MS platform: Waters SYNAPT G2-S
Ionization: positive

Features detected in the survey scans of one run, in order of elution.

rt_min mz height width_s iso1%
11.43 321.245 2.6e2 6 -
11.43 860.536 1.8e2 3 -
11.46 345.252 3.8e2 6 -
11.46 886.564 3.5e2 3 -
11.46 259.260 3.2e2 8 -
11.46 280.268 2.5e2 6 -
11.46 1004.346 2.5e2 3 -
11.46 385.321 1.8e2 5 -
11.47 399.335 2.0e2 6 -
11.47 789.571 2.0e2 5 -
11.47 313.280 2.0e2 7 -
11.48 327.084 5.5e2 8 -
11.48 399.186 4.4e2 6 -
11.48 194.122 2.6e2 5 -
11.48 567.328 2.5e2 8 -
11.48 443.312 2.2e2 4 -
11.48 927.547 4.0e2 8 -
11.48 354.289 3.8e2 2 -
11.48 931.566 3.2e2 3 -
11.48 601.534 3.0e2 10 -
11.48 1031.392 2.8e2 2 -
11.48 150.116 2.7e2 8 -
11.48 647.306 2.3e2 3 -
11.48 932.641 1.9e2 3 -
11.48 646.555 1.7e2 4 -
11.49 858.544 2.8e2 7 -
11.49 869.570 2.3e2 2 -
11.49 688.174 2.2e2 3 -
11.49 1035.403 1.7e2 9 -
11.49 226.220 1.4e2 3 -
11.50 236.171 2.7e2 9 -
11.50 889.595 2.2e2 4 -
11.51 461.331 2.7e2 6 -
11.51 513.383 2.1e2 3 -
11.51 655.573 1.9e2 6 -
11.51 684.523 5.1e2 2 -
11.51 859.545 4.6e2 3 -
11.51 441.305 2.9e2 8 -
11.51 159.062 2.9e2 6 -
11.51 330.261 2.6e2 6 -
11.51 659.518 2.2e2 3 -
11.51 301.293 5.3e2 3 -
11.51 411.315 3.6e2 3 -
11.51 383.232 2.9e2 4 -
11.51 124.090 2.8e2 5 -
11.51 360.372 1.8e2 2 -
11.51 399.285 1.7e2 3 -
11.52 931.536 5.6e2 8 -
11.52 769.142 5.0e2 5 -
11.52 124.968 2.5e2 4 -
11.52 570.321 1.7e2 3 -
11.53 539.361 4.9e2 12 -
11.53 445.232 4.2e2 4 -
11.54 628.511 2.7e2 2 -
11.54 611.358 1.7e2 4 -
11.55 551.515 5.0e2 11 -
11.55 261.132 4.1e2 4 -
11.55 503.290 3.2e2 5 -
11.55 383.341 3.0e2 2 -
11.55 604.416 2.2e2 3 -
11.55 1005.358 1.5e2 4 -
11.55 508.012 5.5e2 4 -
11.55 1031.381 4.7e2 2 -
11.55 467.213 4.2e2 3 -
11.55 601.529 3.9e2 7 -
11.55 591.298 3.7e2 2 -
11.55 928.550 2.9e2 3 -
11.55 685.530 2.7e2 5 -
11.55 512.196 2.6e2 3 -
11.55 429.048 2.5e2 10 -
11.55 483.188 2.2e2 5 -
11.55 439.271 2.2e2 4 -
11.55 183.198 2.0e2 4 -
11.55 139.126 2.0e2 6 -
11.55 541.279 1.9e2 2 -
11.55 978.339 1.4e2 3 -
11.55 413.310 1.4e2 3 -
11.56 771.521 3.9e2 5 71
11.56 593.358 2.2e2 3 -
11.56 321.247 4.2e2 15 -
11.56 575.511 4.0e2 10 46
11.56 105.036 3.8e2 16 -
11.56 393.313 3.6e2 3 -
11.56 339.296 3.4e2 6 -
11.56 285.339 2.8e2 4 -
11.56 1028.349 2.3e2 7 -
11.57 912.569 5.5e2 4 -
11.57 888.594 5.3e2 3 -
11.57 365.283 5.0e2 5 -
11.57 1004.356 4.4e2 10 -
11.57 1034.405 3.7e2 13 -
11.57 683.502 3.6e2 3 -
11.57 421.338 3.3e2 6 -
11.57 330.260 3.3e2 2 -
11.57 947.522 3.0e2 8 -
11.57 285.295 2.9e2 10 -
11.57 253.259 2.0e2 2 -
11.57 423.367 1.7e2 3 -
11.57 1054.365 1.6e2 6 -
11.57 409.295 4.2e2 2 -
